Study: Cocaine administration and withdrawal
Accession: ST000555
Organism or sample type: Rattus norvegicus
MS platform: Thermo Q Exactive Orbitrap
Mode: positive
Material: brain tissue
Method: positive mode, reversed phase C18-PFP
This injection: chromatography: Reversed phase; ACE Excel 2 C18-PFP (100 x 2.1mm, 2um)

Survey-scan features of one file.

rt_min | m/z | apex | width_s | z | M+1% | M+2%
3.35 | 794.7 | 4.1e5 | 2 | - | - | -
3.35 | 635.9 | 3.0e5 | 2 | - | - | -
3.39 | 608.3 | 2.2e5 | 2 | 1 | 25 | -
3.39 | 313.2 | 1.7e5 | 2 | 1 | 23 | -
3.39 | 756.8 | 1.6e5 | 3 | - | - | -
3.41 | 760.0 | 2.0e5 | 2 | 1 | 28 | 18
3.41 | 817.1 | 3.8e5 | 2 | 1 | 32 | -
3.43 | 817.5 | 1.5e5 | 3 | - | - | -
3.43 | 247.1 | 3.0e5 | 2 | 1 | 17 | -
3.43 | 263.9 | 2.0e5 | 2 | 1 | 19 | -
3.45 | 470.0 | 4.8e5 | 2 | 1 | 25 | 6
3.45 | 453.4 | 4.3e5 | 2 | 1 | 30 | 5
3.45 | 475.4 | 1.7e5 | 2 | 1 | 33 | -
3.48 | 335.3 | 2.4e5 | 2 | 1 | 8 | -
3.48 | 652.3 | 1.5e5 | 2 | 1 | 29 | -
3.50 | 199.0 | 3.1e6 | 2 | 1 | 13 | 2
3.50 | 182.2 | 2.8e6 | 2 | 1 | 14 | -
3.50 | 203.1 | 9.4e5 | 2 | - | - | -
3.50 | 360.6 | 7.6e5 | 2 | 1 | 31 | 17
3.50 | 382.9 | 4.5e5 | 2 | - | - | -
3.50 | 204.1 | 3.0e5 | 2 | - | - | -
3.50 | 383.9 | 2.5e5 | 2 | 1 | 22 | 11
3.50 | 596.0 | 2.3e5 | 3 | - | - | -
3.50 | 597.9 | 1.7e5 | 2 | 1 | 38 | 23
3.50 | 198.0 | 1.2e7 | 3 | - | - | -
3.50 | 181.2 | 9.8e6 | 3 | - | - | -
3.50 | 180.3 | 1.6e6 | 3 | - | - | -
3.50 | 135.2 | 4.4e5 | 3 | - | - | -
3.50 | 167.2 | 2.7e5 | 3 | - | - | -
3.50 | 594.9 | 2.4e5 | 3 | - | - | -
3.50 | 596.9 | 2.0e5 | 3 | - | - | -
3.50 | 378.7 | 1.9e5 | 2 | - | - | -
3.50 | 377.2 | 1.8e5 | 3 | - | - | -
3.50 | 594.0 | 1.6e5 | 3 | - | - | -
3.51 | 197.4 | 2.0e6 | 2 | - | - | -
3.52 | 850.0 | 3.2e5 | 3 | - | - | -
3.52 | 151.2 | 2.9e5 | 4 | - | - | -
3.55 | 357.2 | 2.7e5 | 2 | 1 | 32 | -
3.62 | 379.3 | 3.3e5 | 2 | 1 | 11 | 14
3.62 | 828.8 | 2.6e5 | 3 | - | - | -
3.62 | 853.5 | 1.7e5 | 3 | - | - | -
3.68 | 401.3 | 3.2e5 | 2 | 1 | 11 | 16
3.72 | 280.3 | 2.8e5 | 2 | 1 | 22 | 10
3.73 | 151.2 | 1.5e6 | 2 | 1 | 12 | -
3.73 | 182.0 | 3.9e5 | 3 | - | - | -
3.73 | 300.0 | 2.8e5 | 2 | 1 | 29 | -
3.73 | 423.3 | 1.8e5 | 2 | - | - | -
3.74 | 150.1 | 5.9e6 | 2 | - | - | -
3.74 | 299.0 | 5.4e5 | 2 | - | - | -
3.74 | 167.0 | 4.1e5 | 2 | - | - | -
3.74 | 172.1 | 1.5e5 | 2 | - | - | -
3.74 | 298.2 | 1.5e5 | 2 | - | - | -
3.75 | 378.0 | 2.0e5 | 2 | 1 | 31 | 13
3.76 | 180.1 | 6.2e5 | 3 | - | - | -
3.76 | 163.1 | 2.1e5 | 3 | - | - | -
3.79 | 445.4 | 3.9e5 | 2 | - | - | -
3.80 | 852.5 | 1.8e5 | 2 | - | - | -
3.82 | 243.2 | 5.1e5 | 2 | 1 | 16 | -
3.83 | 171.2 | 1.7e6 | 3 | 1 | 12 | -
3.84 | 467.4 | 3.7e5 | 2 | 1 | 9 | -
3.86 | 455.4 | 1.6e5 | 3 | 1 | 21 | 12
3.89 | 318.9 | 6.8e5 | 3 | - | - | -
3.89 | 602.9 | 5.0e5 | 2 | - | - | -
3.89 | 301.2 | 4.9e5 | 2 | - | - | -
3.89 | 604.0 | 3.7e5 | 2 | 1 | 48 | 25
3.89 | 302.1 | 3.3e5 | 2 | - | - | -
3.89 | 320.0 | 3.0e5 | 2 | 1 | 32 | 10
3.89 | 489.4 | 2.8e5 | 2 | 1 | 11 | -
3.89 | 626.1 | 1.5e5 | 2 | 1 | 57 | -
3.91 | 196.0 | 2.8e5 | 5 | - | - | -
3.93 | 511.5 | 3.0e5 | 3 | 1 | 18 | -
3.94 | 306.2 | 1.6e5 | 2 | 1 | 22 | -
3.97 | 533.4 | 2.5e5 | 2 | 1 | 11 | -
4.01 | 555.5 | 2.6e5 | 2 | - | - | -
4.01 | 556.2 | 1.6e5 | 2 | - | - | -
4.03 | 366.3 | 2.7e6 | 2 | 1 | 20 | 3
4.04 | 577.4 | 2.3e5 | 2 | - | - | -
4.08 | 599.5 | 2.3e5 | 2 | - | - | -
4.11 | 621.5 | 1.5e5 | 2 | 1 | 41 | -
4.13 | 139.2 | 2.0e6 | 2 | 1 | 10 | -
4.13 | 212.0 | 4.9e5 | 2 | - | - | -
4.13 | 195.2 | 2.4e5 | 2 | - | - | -
4.13 | 840.8 | 2.8e5 | 2 | - | - | -
4.13 | 846.6 | 2.5e5 | 3 | - | - | -
4.14 | 909.2 | 2.9e5 | 3 | 1 | 28 | -
4.14 | 846.2 | 2.9e5 | 2 | - | - | -
4.14 | 435.1 | 1.8e5 | 2 | - | - | -
4.14 | 643.5 | 1.5e5 | 2 | - | - | -
4.16 | 908.3 | 2.8e5 | 3 | - | - | -
4.16 | 879.2 | 2.0e5 | 3 | 1 | 39 | -
4.16 | 975.7 | 1.5e5 | 3 | 1 | 42 | -
4.17 | 873.7 | 1.9e5 | 3 | - | - | -
4.18 | 449.8 | 1.6e5 | 2 | - | - | -
4.20 | 464.5 | 2.6e5 | 2 | - | - | -
4.20 | 810.8 | 1.9e5 | 2 | - | - | -
4.21 | 811.8 | 5.0e5 | 2 | - | - | -
4.21 | 806.0 | 2.6e5 | 3 | - | - | -
4.22 | 806.4 | 5.0e5 | 3 | 1 | 9 | -
4.23 | 479.2 | 2.2e5 | 2 | - | - | -
4.23 | 865.3 | 2.2e5 | 2 | 1 | 15 | -
4.23 | 869.9 | 1.5e5 | 3 | - | - | -
4.24 | 932.6 | 7.4e5 | 3 | - | - | -
4.24 | 870.5 | 1.9e5 | 2 | - | - | -
4.25 | 932.9 | 2.9e5 | 3 | 1 | 36 | 18
4.25 | 932.1 | 2.3e5 | 3 | - | - | -
4.25 | 493.8 | 2.5e5 | 2 | - | - | -
4.25 | 999.5 | 2.3e5 | 3 | - | - | -
4.28 | 508.6 | 2.8e5 | 2 | - | - | -
4.30 | 523.3 | 2.8e5 | 2 | 1 | 13 | -
4.30 | 971.9 | 2.3e5 | 3 | 1 | 46 | 18
4.31 | 977.7 | 4.2e5 | 3 | - | - | -
4.31 | 972.2 | 3.2e5 | 2 | - | - | -
4.31 | 916.8 | 1.5e5 | 4 | 1 | 53 | -
4.31 | 537.9 | 3.1e5 | 2 | 1 | 8 | 9
4.33 | 161.1 | 2.0e5 | 3 | - | - | -
4.34 | 552.5 | 2.4e5 | 2 | - | - | -
4.36 | 567.2 | 2.5e5 | 2 | - | - | -
4.38 | 581.9 | 2.5e5 | 2 | - | - | -
4.40 | 596.6 | 1.8e5 | 3 | - | - | -
4.40 | 982.3 | 1.8e5 | 3 | - | - | -
4.41 | 920.8 | 2.4e5 | 3 | - | - | -
4.41 | 454.4 | 1.8e5 | 7 | 1 | 35 | -
4.42 | 920.2 | 1.8e5 | 3 | - | - | -
4.46 | 496.0 | 1.5e5 | 2 | 1 | 29 | 23
4.49 | 872.3 | 1.5e5 | 3 | 1 | 64 | -
4.50 | 803.6 | 2.7e5 | 3 | - | - | -
4.50 | 865.5 | 2.6e5 | 3 | 1 | 75 | 16
4.50 | 809.1 | 2.1e5 | 3 | - | - | -
4.50 | 797.9 | 2.1e5 | 3 | - | - | -
4.51 | 242.0 | 1.9e6 | 2 | 1 | 17 | 7
4.51 | 225.2 | 1.1e6 | 2 | - | - | -
4.51 | 871.2 | 2.4e5 | 3 | - | - | -
4.51 | 256.8 | 2.4e5 | 2 | 1 | 22 | -
4.51 | 804.0 | 1.5e5 | 3 | 1 | 32 | -
4.52 | 256.0 | 2.4e5 | 2 | - | - | -
4.52 | 540.1 | 2.1e5 | 2 | - | - | -
4.53 | 226.1 | 1.4e6 | 2 | - | - | -
4.53 | 227.1 | 4.7e5 | 2 | 1 | 16 | -
4.53 | 209.2 | 3.9e5 | 2 | - | - | -
4.53 | 199.2 | 3.2e5 | 2 | 1 | 21 | -
4.53 | 551.1 | 1.8e5 | 2 | 1 | 32 | 27
4.55 | 562.2 | 1.6e5 | 2 | 1 | 59 | -
4.56 | 573.2 | 2.0e5 | 3 | 1 | 29 | 27
4.58 | 584.2 | 1.9e5 | 2 | 1 | 21 | 27
4.58 | 889.9 | 1.8e5 | 2 | - | - | -
4.58 | 895.1 | 1.6e5 | 3 | - | - | -
4.58 | 595.2 | 1.5e5 | 2 | 1 | 25 | -
4.59 | 606.0 | 1.8e5 | 2 | 1 | 28 | -
4.60 | 408.3 | 4.8e5 | 2 | 1 | 26 | 5
4.60 | 617.2 | 1.7e5 | 3 | - | - | -
4.63 | 523.8 | 1.8e5 | 2 | 1 | 30 | 15
4.64 | 223.1 | 1.9e5 | 2 | - | - | -
4.67 | 550.3 | 1.7e5 | 2 | - | - | -
4.68 | 95.9 | 1.7e5 | 3 | - | - | -
4.68 | 567.9 | 1.7e5 | 2 | 1 | 48 | -
4.69 | 576.6 | 2.2e5 | 3 | 1 | 51 | -
4.70 | 585.4 | 2.4e5 | 2 | 1 | 37 | -
4.70 | 594.2 | 2.6e5 | 2 | 1 | 35 | -
4.71 | 603.1 | 2.0e5 | 2 | 1 | 51 | -
4.72 | 611.9 | 2.1e5 | 2 | 1 | 54 | -
4.73 | 256.0 | 7.8e5 | 2 | 1 | 17 | 7
4.73 | 239.2 | 3.1e5 | 2 | - | - | -
4.73 | 620.6 | 2.0e5 | 2 | 1 | 33 | -
4.74 | 629.5 | 1.7e5 | 2 | 1 | 48 | -
4.74 | 638.4 | 1.7e5 | 3 | 1 | 56 | -
4.74 | 535.1 | 1.5e5 | 3 | - | - | -
4.75 | 542.3 | 1.7e5 | 3 | 1 | 53 | -
4.75 | 647.1 | 1.5e5 | 2 | 1 | 55 | -
4.76 | 158.2 | 8.1e5 | 2 | 1 | 13 | 6
4.76 | 549.7 | 1.9e5 | 2 | 1 | 47 | -
4.76 | 557.0 | 1.7e5 | 2 | - | - | -
4.77 | 396.0 | 4.0e5 | 2 | 1 | 19 | -
4.79 | 228.2 | 1.6e5 | 3 | - | - | -
4.80 | 279.1 | 3.3e5 | 2 | 1 | 23 | -
4.88 | 225.2 | 5.7e5 | 2 | 1 | 17 | -
4.90 | 186.3 | 1.9e5 | 3 | - | - | -
4.98 | 209.2 | 5.9e5 | 2 | 1 | 17 | -
4.98 | 165.0 | 1.5e5 | 34 | - | - | -
4.99 | 179.2 | 8.8e5 | 2 | - | - | -
5.00 | 468.1 | 5.7e5 | 2 | 1 | 26 | 7
5.05 | 300.2 | 1.8e5 | 2 | 1 | 25 | -
5.07 | 330.1 | 2.4e5 | 2 | 1 | 29 | -
5.07 | 234.1 | 2.4e5 | 2 | - | - | -
5.08 | 217.1 | 2.1e5 | 2 | 1 | 25 | -
5.09 | 306.2 | 6.5e6 | 2 | 1 | 17 | 2
5.09 | 289.1 | 1.3e6 | 2 | 1 | 15 | -
5.09 | 311.3 | 3.5e5 | 3 | 1 | 20 | -
5.09 | 334.0 | 1.8e5 | 2 | - | - | -
5.09 | 288.4 | 1.8e5 | 3 | - | - | -
5.11 | 262.0 | 6.1e5 | 2 | 1 | 13 | -
5.11 | 245.1 | 2.5e5 | 2 | - | - | -
5.12 | 540.2 | 3.8e5 | 2 | 1 | 30 | 8
5.12 | 341.9 | 1.8e5 | 2 | 1 | 35 | -
5.14 | 246.1 | 5.0e5 | 2 | 1 | 18 | -
5.14 | 277.9 | 3.3e5 | 3 | 1 | 24 | -
5.14 | 229.2 | 2.8e5 | 2 | 1 | 19 | -
5.14 | 283.2 | 1.9e5 | 2 | - | - | -
5.15 | 260.0 | 2.2e5 | 2 | - | - | -
5.16 | 354.2 | 4.2e5 | 2 | 1 | 26 | 8
5.16 | 359.3 | 1.9e5 | 2 | - | - | -
5.16 | 324.4 | 2.2e6 | 2 | 1 | 21 | 4
5.16 | 323.5 | 3.8e5 | 1 | - | - | -
5.16 | 346.3 | 2.2e5 | 2 | 1 | 23 | -
5.19 | 332.0 | 5.7e5 | 2 | 1 | 20 | -
5.19 | 337.3 | 2.9e5 | 2 | 1 | 23 | -
5.19 | 102.2 | 3.4e5 | 91 | - | - | -
5.19 | 235.2 | 2.4e5 | 2 | - | - | -
5.19 | 612.2 | 1.9e5 | 2 | 1 | 40 | 21
5.20 | 426.2 | 2.8e5 | 2 | 1 | 31 | -
5.20 | 341.9 | 2.0e5 | 2 | 1 | 28 | -
5.24 | 284.0 | 1.6e5 | 2 | - | - | -
5.26 | 329.9 | 4.5e5 | 2 | 1 | 27 | 30
5.26 | 313.1 | 2.1e5 | 2 | - | - | -
5.26 | 335.2 | 1.5e5 | 2 | 1 | 29 | -
5.26 | 378.2 | 1.7e7 | 2 | 1 | 21 | 3
5.26 | 361.1 | 3.1e6 | 2 | 1 | 22 | 3
5.26 | 384.3 | 2.5e5 | 2 | 1 | 18 | -
5.27 | 383.4 | 5.6e5 | 2 | - | - | -
5.28 | 334.1 | 3.6e5 | 2 | - | - | -
5.28 | 279.1 | 3.1e5 | 3 | 1 | 23 | -
5.28 | 339.3 | 2.0e5 | 2 | - | - | -
5.28 | 272.0 | 1.5e5 | 2 | - | - | -
5.33 | 290.1 | 2.0e5 | 3 | - | - | -
5.36 | 304.1 | 2.9e5 | 2 | 1 | 17 | -
5.38 | 542.3 | 2.2e5 | 2 | 1 | 40 | 13
5.39 | 450.2 | 1.5e7 | 2 | 1 | 24 | 5
5.39 | 433.1 | 4.3e6 | 2 | 1 | 24 | 4
5.39 | 455.4 | 2.1e6 | 2 | 1 | 25 | 5
5.39 | 492.0 | 1.8e5 | 3 | 1 | 42 | -
5.43 | 494.4 | 2.3e5 | 2 | 1 | 33 | -
5.43 | 638.2 | 1.9e5 | 9 | - | - | -
5.45 | 544.4 | 2.0e5 | 2 | 1 | 33 | -
5.46 | 502.3 | 1.5e5 | 4 | 1 | 45 | 12
5.47 | 394.1 | 5.7e5 | 2 | 1 | 23 | 6
5.47 | 520.5 | 3.9e5 | 2 | - | - | -
5.47 | 478.3 | 2.8e5 | 2 | 1 | 34 | -
5.47 | 399.3 | 1.8e5 | 2 | 1 | 32 | -
5.49 | 505.1 | 2.4e6 | 2 | 1 | 25 | 6
5.49 | 522.3 | 1.2e7 | 2 | 1 | 28 | 6
5.49 | 527.5 | 1.9e6 | 2 | 1 | 29 | 7
5.50 | 370.2 | 6.2e5 | 2 | 1 | 21 | -
5.50 | 375.4 | 1.7e5 | 2 | - | - | -
5.53 | 87.1 | 4.7e5 | 4 | 1 | 8 | -
5.53 | 96.9 | 1.9e5 | 2 | - | - | -
5.54 | 346.1 | 4.5e5 | 2 | 1 | 22 | -
5.54 | 642.3 | 2.8e5 | 3 | 1 | 46 | 20
5.54 | 496.4 | 1.5e5 | 2 | 1 | 40 | -
5.56 | 396.1 | 1.2e6 | 2 | 1 | 24 | 4
5.56 | 401.4 | 3.4e5 | 2 | 1 | 37 | -
5.58 | 522.4 | 7.7e5 | 2 | - | - | -
5.58 | 480.3 | 6.7e5 | 2 | 1 | 23 | 7
5.58 | 544.4 | 3.1e5 | 2 | 1 | 18 | -
5.58 | 502.4 | 2.2e5 | 2 | 1 | 32 | 12
5.58 | 594.3 | 1.2e7 | 2 | 1 | 30 | 7
5.58 | 599.5 | 1.8e6 | 2 | 1 | 37 | 8
5.58 | 577.2 | 1.2e6 | 2 | 1 | 37 | 8
5.58 | 320.2 | 2.7e5 | 2 | 1 | 26 | 6
5.58 | 576.5 | 1.5e5 | 2 | - | - | -
5.59 | 372.2 | 9.0e5 | 2 | 1 | 23 | -
5.59 | 377.4 | 2.8e5 | 2 | 1 | 35 | -
5.62 | 638.3 | 2.1e5 | 7 | 1 | 56 | -
5.63 | 456.3 | 1.7e5 | 2 | 1 | 37 | -
5.66 | 718.3 | 2.1e5 | 3 | 1 | 41 | 19
5.67 | 666.4 | 5.7e6 | 2 | 1 | 39 | 8
5.67 | 671.6 | 1.7e6 | 2 | 1 | 41 | 11
5.67 | 649.3 | 4.7e5 | 2 | 1 | 42 | 13
5.68 | 348.1 | 4.8e5 | 2 | 1 | 25 | 7
5.68 | 353.4 | 2.3e5 | 2 | 1 | 25 | -
5.68 | 322.2 | 2.0e5 | 2 | 1 | 30 | -
5.68 | 327.3 | 1.6e5 | 3 | 1 | 26 | -
5.71 | 734.5 | 7.2e5 | 3 | - | - | -
5.72 | 374.1 | 2.6e6 | 2 | 1 | 24 | 4
5.72 | 379.4 | 7.7e5 | 2 | 1 | 28 | -
5.72 | 357.2 | 2.4e5 | 2 | 1 | 24 | -
5.76 | 738.4 | 1.7e6 | 2 | 1 | 42 | 10
5.76 | 378.3 | 4.8e5 | 2 | - | - | -
5.76 | 743.7 | 1.6e5 | 2 | 1 | 62 | 18
5.84 | 160.9 | 1.7e5 | 29 | - | - | -
5.86 | 810.4 | 2.6e5 | 3 | 1 | 57 | 19
5.86 | 608.4 | 1.5e5 | 28 | - | - | -
5.87 | 414.3 | 2.7e5 | 2 | 1 | 11 | 12
5.88 | 716.3 | 1.9e5 | 3 | 1 | 43 | -
5.89 | 391.1 | 3.4e5 | 2 | 1 | 24 | 24
5.89 | 413.4 | 1.5e5 | 3 | - | - | -
5.90 | 381.4 | 4.2e5 | 3 | 1 | 22 | 7
5.90 | 738.9 | 4.6e5 | 2 | 1 | 33 | 10
5.91 | 376.1 | 1.2e6 | 2 | 1 | 21 | -
5.91 | 388.0 | 2.6e5 | 3 | 1 | 24 | -
5.91 | 359.2 | 1.6e5 | 3 | 1 | 30 | -
5.97 | 417.4 | 2.7e5 | 4 | 1 | 29 | -
5.98 | 806.6 | 1.4e7 | 2 | - | - | -
5.98 | 811.0 | 6.6e6 | 3 | 1 | 41 | 10
5.98 | 624.6 | 4.9e6 | 2 | 1 | 60 | 10
5.98 | 394.5 | 1.4e6 | 3 | - | - | -
5.98 | 411.7 | 8.2e5 | 2 | 1 | 19 | -
5.98 | 185.1 | 3.6e5 | 2 | - | - | -
5.98 | 818.5 | 3.5e5 | 2 | - | - | -
5.98 | 620.6 | 3.2e5 | 3 | - | - | -
5.98 | 820.2 | 3.1e5 | 2 | 1 | 30 | -
5.98 | 883.3 | 1.7e5 | 4 | 1 | 46 | -
5.98 | 801.2 | 1.7e5 | 2 | - | - | -
5.99 | 805.0 | 2.2e7 | 2 | - | - | -
5.99 | 395.1 | 1.1e7 | 2 | 1 | 23 | 5
5.99 | 623.3 | 5.4e6 | 2 | - | - | -
5.99 | 626.0 | 1.9e6 | 3 | - | - | -
5.99 | 808.7 | 6.2e5 | 2 | - | - | -
5.99 | 897.0 | 5.8e5 | 2 | 1 | 51 | -
5.99 | 810.0 | 5.2e5 | 2 | - | - | -
5.99 | 153.1 | 3.5e5 | 2 | 1 | 9 | -
5.99 | 410.8 | 3.2e5 | 3 | - | - | -
5.99 | 898.8 | 3.2e5 | 2 | 1 | 74 | -
5.99 | 265.0 | 3.2e5 | 2 | 1 | 18 | -
5.99 | 619.6 | 2.9e5 | 2 | - | - | -
5.99 | 900.8 | 2.8e5 | 3 | 1 | 63 | 22
5.99 | 621.3 | 2.5e5 | 3 | - | - | -
5.99 | 604.8 | 1.6e5 | 2 | - | - | -
5.99 | 826.5 | 1.5e5 | 3 | 1 | 49 | -
6.00 | 818.9 | 4.2e5 | 2 | - | - | -
6.00 | 426.2 | 2.8e5 | 3 | - | - | -
6.00 | 688.1 | 2.7e5 | 3 | - | - | -
6.00 | 427.2 | 2.6e5 | 2 | 1 | 43 | -
6.00 | 687.0 | 1.8e5 | 3 | - | - | -
6.00 | 690.3 | 1.8e5 | 3 | - | - | -
6.00 | 692.4 | 1.8e5 | 3 | 1 | 66 | -
6.00 | 691.3 | 1.7e5 | 2 | - | - | -
6.00 | 693.9 | 1.5e5 | 3 | 1 | 69 | -
6.01 | 503.2 | 5.1e5 | 3 | 1 | 44 | -
6.01 | 505.3 | 3.4e5 | 3 | - | - | -
6.01 | 507.3 | 2.1e5 | 3 | - | - | -
6.01 | 506.3 | 2.0e5 | 3 | - | - | -
6.01 | 172.9 | 1.0e6 | 3 | - | - | -
6.01 | 204.7 | 8.5e5 | 2 | - | - | -
6.01 | 175.0 | 5.8e5 | 2 | - | - | -
6.01 | 206.7 | 4.7e5 | 2 | - | - | -
6.01 | 328.7 | 4.1e5 | 2 | 1 | 33 | -
6.01 | 454.0 | 3.5e5 | 4 | 1 | 34 | -
6.01 | 330.8 | 3.5e5 | 2 | 1 | 24 | -
6.01 | 177.0 | 3.4e5 | 2 | - | - | -
6.01 | 326.7 | 3.2e5 | 2 | 1 | 18 | -
6.01 | 208.7 | 2.7e5 | 2 | - | - | -
6.01 | 207.9 | 1.9e5 | 1 | - | - | -
6.01 | 176.1 | 1.6e5 | 3 | - | - | -
6.01 | 332.8 | 1.5e5 | 3 | 1 | 31 | -
6.02 | 160.9 | 2.1e5 | 2 | - | - | -
6.02 | 256.8 | 1.7e5 | 2 | 1 | 13 | 20
6.13 | 608.3 | 2.5e5 | 14 | - | - | -
6.17 | 338.4 | 1.7e5 | 2 | 1 | 29 | 10
6.22 | 282.6 | 1.8e5 | 15 | 1 | 13 | -
6.26 | 87.2 | 3.1e5 | 5 | 1 | 9 | -
6.26 | 204.9 | 1.6e5 | 3 | - | - | -
6.27 | 139.1 | 2.8e5 | 6 | - | - | -
6.27 | 198.8 | 2.2e5 | 4 | 1 | 23 | -
6.28 | 180.2 | 2.1e5 | 19 | - | - | -
6.29 | 125.1 | 2.3e5 | 13 | 1 | 9 | -
6.29 | 145.1 | 4.7e5 | 10 | - | - | -
6.29 | 181.0 | 4.1e5 | 13 | - | - | -
6.29 | 181.9 | 2.9e5 | 5 | 1 | 20 | 18
6.30 | 96.8 | 5.7e5 | 8 | - | - | -
6.31 | 195.8 | 1.0e6 | 9 | 1 | 14 | 11
6.32 | 195.2 | 2.0e5 | 18 | - | - | -
